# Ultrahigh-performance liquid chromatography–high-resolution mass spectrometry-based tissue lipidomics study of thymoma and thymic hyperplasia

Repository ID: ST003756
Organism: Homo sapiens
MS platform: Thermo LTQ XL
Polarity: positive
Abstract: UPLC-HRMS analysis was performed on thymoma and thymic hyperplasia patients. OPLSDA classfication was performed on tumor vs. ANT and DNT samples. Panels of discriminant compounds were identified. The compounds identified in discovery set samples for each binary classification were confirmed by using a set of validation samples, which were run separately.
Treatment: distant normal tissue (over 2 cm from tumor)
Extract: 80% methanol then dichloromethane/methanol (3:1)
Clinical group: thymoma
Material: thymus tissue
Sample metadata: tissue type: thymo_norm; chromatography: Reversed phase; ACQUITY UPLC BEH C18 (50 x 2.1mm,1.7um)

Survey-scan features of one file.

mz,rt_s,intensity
972.855,960,3.5e3
906.807,960,2.9e3
816.705,961,5.1e4
920.824,961,4.5e4
919.753,961,5.4e3
947.785,961,4.8e3
904.792,961,3.9e3
244.190,961,3.4e3
869.723,961,2.8e3
492.402,961,2.5e3
844.736,962,6.5e4
892.793,962,4.1e4
946.839,962,2.3e4
726.657,962,1.3e4
820.724,962,7.6e3
294.981,962,6.2e3
918.750,962,4.8e3
605.602,962,4.6e3
974.797,962,3.0e3
275.277,962,3.0e3
116.081,962,2.5e3
790.689,964,6.0e4
895.811,964,6.9e3
967.814,964,6.8e3
588.604,964,6.7e3
867.780,964,5.5e3
878.776,964,5.0e3
896.750,964,4.6e3
773.272,964,2.8e3
203.052,964,2.6e3
618.118,964,2.4e3
941.800,965,5.9e3
678.674,965,5.1e3
852.761,965,3.6e3
883.738,965,2.5e3
870.752,966,4.2e4
842.720,966,4.1e4
727.661,966,6.1e3
710.662,966,3.1e3
429.253,966,3.0e3
